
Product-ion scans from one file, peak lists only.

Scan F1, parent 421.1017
# ++++ over 60%
89.060	223.064	285.279	371.102
# +++ 25 to 60%
73.047	111.117	117.091	130.087	177.112	268.979

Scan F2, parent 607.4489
# ++++ over 60%
85.102	117.091	130.086	357.337	557.449
# +++ 25 to 60%
83.086	175.097	239.149	309.191	371.227

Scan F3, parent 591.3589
# ++++ over 60%
89.060	158.081	291.181	541.359
# +++ 25 to 60%
53.003	115.076	161.118	447.349
# ++ 5 to 25%
219.833

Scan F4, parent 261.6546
# ++++ over 60%
175.133
# +++ 25 to 60%
115.076	158.118
# ++ 5 to 25%
101.096

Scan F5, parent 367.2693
# ++++ over 60%
85.102	117.091	177.112
# +++ 25 to 60%
141.164	185.190	226.217	228.147	243.152	269.204	283.176

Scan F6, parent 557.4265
# ++++ over 60%
57.071	71.086	85.102	130.086	313.310
# +++ 25 to 60%
83.086	111.117	117.091	283.176	507.427

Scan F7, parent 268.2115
# ++++ over 60%
218.212
# +++ 25 to 60%
70.066	88.076

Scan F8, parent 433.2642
# ++++ over 60%
57.071	89.060	117.091	145.123
# +++ 25 to 60%
83.086	130.087	221.139	241.253	285.279	383.264

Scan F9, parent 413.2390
# ++++ over 60%
100.076	103.076	117.091	172.097	175.133
# +++ 25 to 60%
57.034	99.081	233.175	363.239
# ++ 5 to 25%
289.202

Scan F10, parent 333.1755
# ++++ over 60%
71.086	89.060	133.086	177.112
# +++ 25 to 60%
97.102	130.086	161.117	213.222	254.248	283.176

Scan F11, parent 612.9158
# ++++ over 60%
133.086	177.112
# +++ 25 to 60%
85.102	87.045	117.091	199.125	243.152	428.262	436.775	562.916

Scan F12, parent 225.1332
# ++++ over 60%
59.050	131.070
# ++ 5 to 25%
175.133

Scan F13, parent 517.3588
# ++++ over 60%
85.102	177.112	229.216	273.243	299.730
# +++ 25 to 60%
130.086	221.139	265.165	321.743	384.247

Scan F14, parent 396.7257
# ++++ over 60%
53.121	89.337	158.783	346.726

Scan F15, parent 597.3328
# ++++ over 60%
177.112	221.139
# +++ 25 to 60%
83.086	85.102	97.102	117.091	130.086	265.165	313.310	327.202

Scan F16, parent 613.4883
# ++++ over 60%
89.060	177.112
# +++ 25 to 60%
99.117	195.123	563.488

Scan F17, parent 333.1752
# ++++ over 60%
133.086
# +++ 25 to 60%
95.050	215.925	283.175
# ++ 5 to 25%
175.096

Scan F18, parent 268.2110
# ++++ over 60%
218.211
# +++ 25 to 60%
70.066	88.076

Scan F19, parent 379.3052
# ++++ over 60%
89.060
# +++ 25 to 60%
85.102	111.117	130.086	221.139	329.305

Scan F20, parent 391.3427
# ++++ over 60%
133.086
# +++ 25 to 60%
85.102	117.091	175.097	341.343
# ++ 5 to 25%
69.071

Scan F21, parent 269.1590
# ++++ over 60%
59.050
# +++ 25 to 60%
100.076	172.097
# ++ 5 to 25%
219.159

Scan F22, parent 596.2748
# ++++ over 60%
100.076	172.097	219.159
# +++ 25 to 60%
55.019	78.993	115.076	149.081	546.275

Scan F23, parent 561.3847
# ++++ over 60%
85.102	133.086	177.112	229.217
# +++ 25 to 60%
83.086	185.190	221.138	511.385
# ++ 5 to 25%
114.091

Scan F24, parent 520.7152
# ++++ over 60%
103.129	133.144	210.788	470.715

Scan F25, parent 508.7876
# ++++ over 60%
89.060	133.086
# +++ 25 to 60%
85.102	117.091	243.152	283.175	327.202	341.342	450.275	458.788

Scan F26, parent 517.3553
# ++++ over 60%
87.045	117.091	133.086	161.117	177.112	221.138	247.191	273.242
# +++ 25 to 60%
105.070	265.165

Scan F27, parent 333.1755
# ++++ over 60%
57.071	71.086	177.112
# +++ 25 to 60%
87.045	97.102	239.149	283.176
# ++ 5 to 25%
113.133

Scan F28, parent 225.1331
# ++++ over 60%
57.034
# +++ 25 to 60%
115.076	175.133
# ++ 5 to 25%
53.003

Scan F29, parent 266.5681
# ++++ over 60%
68.050	156.175	174.185
# +++ 25 to 60%
53.998	74.061

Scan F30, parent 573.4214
# ++++ over 60%
57.071	89.060	117.091	133.086	177.112
# +++ 25 to 60%
69.071	83.086	130.087	283.176	523.421
